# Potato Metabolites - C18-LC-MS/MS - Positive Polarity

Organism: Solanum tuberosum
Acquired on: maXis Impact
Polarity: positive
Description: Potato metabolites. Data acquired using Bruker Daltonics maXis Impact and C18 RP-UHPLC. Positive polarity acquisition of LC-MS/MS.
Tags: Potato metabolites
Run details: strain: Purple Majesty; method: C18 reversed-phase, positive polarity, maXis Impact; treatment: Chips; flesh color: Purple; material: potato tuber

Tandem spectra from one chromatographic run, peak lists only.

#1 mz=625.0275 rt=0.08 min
(289.9414,2) / (331.9536,3) / (393.9680,5) / (413.9767,4) / (415.9736,3) / (455.9871,4) / (475.9910,3) / (477.9877,7) / (478.9912,2) / (540.0047,15) / (541.0074,5) / (558.0161,7) / (622.0281,100) / (623.0316,36)

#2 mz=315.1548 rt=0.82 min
(87.0446,2) / (135.0923,3) / (137.1050,3) / (149.1071,6) / (150.1139,8) / (151.0855,2) / (163.1228,4) / (165.1022,4) / (166.1074,3) / (177.1011,3) / (179.1178,22) / (180.1233,10) / (191.1171,4) / (193.0954,4) / (193.1329,3) / (207.1484,3) / (209.1277,20) / (210.1320,5) / (221.1296,2) / (222.1331,4) / (223.1440,3) / (227.1385,14) / (252.1447,2) / (297.1451,3) / (313.1750,100) / (315.1563,6)

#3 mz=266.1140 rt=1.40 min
(106.0657,53) / (120.0797,62) / (123.0932,69) / (133.0772,41) / (134.0618,42) / (137.1068,100) / (146.0584,45) / (147.0897,85) / (148.0926,44) / (159.0885,47) / (163.0882,47) / (173.1089,71) / (175.0836,70) / (177.1002,65) / (178.1010,53) / (179.1535,51) / (188.0883,69) / (189.0979,63) / (191.1190,53) / (192.1017,53) / (195.1130,54) / (196.1209,42) / (203.0810,47) / (205.0958,61) / (210.0765,44) / (213.1263,46) / (220.1099,92) / (249.1237,51)

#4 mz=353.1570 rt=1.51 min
(112.0404,20) / (122.0087,45) / (130.0491,89) / (148.0978,15) / (161.1066,24) / (165.1064,22) / (167.0826,14) / (177.0310,100) / (177.0585,15) / (179.0805,54) / (190.0954,15) / (191.0802,18) / (191.1165,16) / (203.1147,16) / (207.1101,24) / (226.1327,18) / (243.0437,16) / (250.1170,47) / (251.1111,15) / (266.1235,15) / (277.0739,17) / (291.0545,15) / (292.1287,15) / (316.1346,16) / (335.1356,17) / (335.1631,25) / (336.1542,14) / (337.1359,15)

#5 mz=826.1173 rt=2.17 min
(188.0702,42) / (189.0724,4) / (205.0963,17) / (206.1009,3) / (622.0285,100) / (623.0320,14) / (624.0327,3)

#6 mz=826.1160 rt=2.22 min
(146.0583,7) / (188.0699,40) / (189.0750,6) / (205.0973,13) / (206.1009,4) / (207.1049,2) / (540.0031,3) / (622.0289,100) / (623.0288,15) / (624.0332,3)

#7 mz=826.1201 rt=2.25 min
(110.0599,2) / (118.0632,2) / (146.0567,8) / (188.0692,42) / (189.0728,10) / (190.0714,2) / (205.0981,21) / (206.0977,3) / (540.0020,3) / (558.0220,3) / (622.0276,100) / (622.1805,3) / (623.0298,15) / (624.0408,3)

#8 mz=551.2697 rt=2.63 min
(89.1048,4) / (118.0971,3) / (131.0534,3) / (159.1014,3) / (163.0393,39) / (164.0426,8) / (176.1140,3) / (180.0703,3) / (204.1013,3) / (210.0754,4) / (222.0719,4) / (222.1167,4) / (234.1123,14) / (235.1147,3) / (248.0857,6) / (250.1427,3) / (251.1385,100) / (251.1825,3) / (252.1454,7) / (263.1007,3) / (264.1009,5) / (266.1003,5) / (267.1025,4) / (284.1115,5) / (288.0897,5) / (299.1190,6) / (372.1040,5) / (399.1073,3)

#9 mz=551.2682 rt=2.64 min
(89.1055,4) / (148.0435,3) / (163.0384,77) / (164.0424,9) / (164.0754,4) / (220.0981,4) / (221.0902,4) / (222.0765,9) / (234.1111,39) / (235.1154,5) / (239.1020,6) / (248.0878,8) / (251.0963,3) / (251.1389,100) / (252.1412,19) / (253.1465,4) / (264.0865,5) / (265.0898,5) / (266.0967,10) / (266.1446,4) / (284.1122,5) / (299.1212,5) / (301.1438,4) / (309.1915,3) / (312.1969,3) / (313.0424,4) / (337.1078,4) / (454.1508,4)

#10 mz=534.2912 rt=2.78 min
(89.1060,7) / (115.0850,6) / (120.0434,7) / (161.1117,7) / (163.0387,67) / (164.0364,8) / (199.1282,8) / (203.1161,7) / (221.1226,11) / (221.1535,6) / (222.0860,6) / (231.1094,16) / (234.1129,19) / (238.1463,7) / (249.1234,16) / (251.1374,63) / (252.1453,17) / (256.9720,7) / (261.0830,8) / (266.1504,8) / (267.1351,11) / (282.1344,6) / (284.1599,100) / (285.1599,10) / (289.1172,7) / (293.0241,6) / (348.0874,6) / (359.1307,6)

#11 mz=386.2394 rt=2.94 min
(110.0861,18) / (123.0421,14) / (134.0645,19) / (139.0359,14) / (146.0721,15) / (152.0829,14) / (164.1179,16) / (175.0927,17) / (176.0675,17) / (191.1185,14) / (207.1193,18) / (219.1095,15) / (221.0932,14) / (237.1674,25) / (253.1185,19) / (261.1674,17) / (265.1674,14) / (291.1762,18) / (309.1788,23) / (316.1721,15) / (326.1693,23) / (326.2022,14) / (327.1913,49) / (328.1939,18) / (333.1949,16) / (351.2073,14) / (369.2182,17) / (386.2372,100)

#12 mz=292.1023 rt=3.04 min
(97.0752,12) / (104.0450,11) / (109.0713,11) / (111.0063,32) / (111.0258,10) / (118.0838,12) / (129.0164,22) / (133.0724,17) / (139.0024,54) / (140.0692,17) / (159.0852,12) / (161.1087,25) / (164.1000,14) / (167.1306,11) / (175.0901,12) / (175.1203,11) / (182.0795,100) / (183.0834,18) / (190.0944,10) / (191.0760,11) / (210.0755,57) / (228.0886,16) / (229.0978,10) / (248.1103,12) / (257.1090,12) / (259.1023,12) / (273.1165,12) / (274.1581,13)
